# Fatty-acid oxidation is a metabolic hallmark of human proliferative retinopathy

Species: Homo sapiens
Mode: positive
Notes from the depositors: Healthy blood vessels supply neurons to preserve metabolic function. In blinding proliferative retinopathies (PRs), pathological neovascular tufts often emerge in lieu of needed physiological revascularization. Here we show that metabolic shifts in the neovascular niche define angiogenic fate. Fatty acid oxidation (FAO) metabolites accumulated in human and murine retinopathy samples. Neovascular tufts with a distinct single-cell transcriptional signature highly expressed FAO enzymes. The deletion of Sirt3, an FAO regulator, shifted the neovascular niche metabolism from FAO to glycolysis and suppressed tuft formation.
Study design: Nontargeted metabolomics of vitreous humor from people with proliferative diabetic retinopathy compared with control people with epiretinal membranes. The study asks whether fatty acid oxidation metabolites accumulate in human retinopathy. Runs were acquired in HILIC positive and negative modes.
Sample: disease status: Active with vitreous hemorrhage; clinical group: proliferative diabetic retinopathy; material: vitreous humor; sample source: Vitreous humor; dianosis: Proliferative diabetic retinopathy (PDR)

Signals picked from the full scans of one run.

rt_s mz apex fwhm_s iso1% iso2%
506 445.120 1.5e5 25 - -
506 214.084 1.2e5 10 - -
506 240.102 6.0e5 5 19 -
506 249.173 2.0e5 12 - -
506 313.148 1.6e5 3 - -
506 291.166 1.4e5 3 - -
507 144.982 9.8e5 14 - -
507 240.120 1.4e5 4 - -
508 118.065 7.1e5 7 - -
508 186.981 1.3e6 5 - -
508 189.123 2.9e5 5 - -
508 159.065 2.0e5 4 - -
508 85.028 1.2e5 4 - -
509 140.996 1.1e6 5 - -
509 341.168 6.3e5 3 14 -
509 226.951 1.6e5 6 - -
509 288.144 1.4e5 6 - -
509 132.102 2.0e5 36 - -
509 158.972 9.4e4 12 - -
510 114.091 8.3e5 46 - -
510 114.066 7.1e5 5 - -
510 140.962 5.7e5 7 - -
510 181.988 7.4e5 14 - -
510 175.108 1.9e5 4 - -
511 306.895 1.8e5 10 - -
511 168.113 1.4e5 4 - -
511 90.977 1.8e5 12 - -
511 98.961 1.0e5 4 - -
511 101.060 9.7e4 9 - -
512 302.196 1.8e5 4 18 -
512 160.364 1.5e5 5 - -
512 187.984 1.4e5 9 - -
512 100.510 1.3e5 7 - -
512 117.980 9.8e4 11 - -
512 159.904 9.3e4 4 - -
512 111.020 6.2e5 9 - -
512 125.986 6.1e5 24 - -
512 83.060 5.7e5 18 4 -
512 147.952 1.4e5 8 - -
512 131.533 1.4e5 8 - -
513 188.978 3.5e5 9 - -
513 276.119 3.1e5 6 - -
513 114.956 2.5e5 8 - -
513 163.965 2.2e5 9 - -
513 181.014 1.7e5 9 - -
513 144.989 1.4e5 7 - -
513 187.981 1.1e5 8 - -
513 304.921 1.0e5 4 - -
513 238.907 9.9e4 10 - -
513 141.000 9.0e5 9 - -
513 161.969 5.9e5 9 - -
513 160.137 3.5e5 4 - -
513 99.512 2.4e5 9 - -
513 115.964 2.3e5 9 - -
513 182.022 1.9e5 9 - -
513 116.972 1.8e5 8 - -
513 98.961 1.2e5 3 - -
513 127.968 1.2e5 7 - -
513 116.952 9.3e4 9 - -
514 125.972 2.9e5 9 - -
514 112.018 2.1e5 10 - -
514 226.012 4.4e5 10 - -
514 180.102 2.1e5 5 - -
514 228.007 1.7e5 9 - -
515 217.107 6.9e5 27 - -
515 185.983 1.1e5 12 - -
515 264.119 1.0e5 6 - -
515 118.065 7.3e5 32 - -
515 79.021 1.7e5 25 - -
516 214.084 9.3e4 14 - -
517 162.112 9.7e4 6 - -
517 94.545 1.8e5 2 - -
517 171.043 1.2e5 2 - -
518 206.140 5.1e5 10 13 -
518 95.044 3.4e5 2 - -
519 257.939 3.3e5 6 - -
519 307.122 2.8e5 5 15 -
519 83.037 2.2e5 3 - -
519 73.532 1.2e5 2 - -
519 267.018 1.2e5 3 - -
519 275.950 1.0e5 7 - -
519 94.545 7.0e5 6 - -
519 298.966 2.3e5 6 10 43
519 259.934 9.9e4 5 - -
520 82.014 1.5e6 6 13 14
520 95.044 7.1e5 4 - -
520 83.536 4.4e5 5 - -
520 291.976 4.2e5 6 19 25
520 164.067 3.5e5 5 12 15
520 193.063 3.1e5 5 14 -
520 146.030 3.1e5 6 15 23
520 114.558 2.8e5 5 - -
520 100.024 2.8e5 6 - -
520 268.948 2.3e5 4 - -
520 277.073 2.1e5 5 - -
520 73.532 1.7e5 2 - -
520 91.542 1.7e5 4 - -
520 151.246 1.5e5 6 - -
520 240.953 1.4e5 4 - -
520 269.949 1.4e5 4 - -
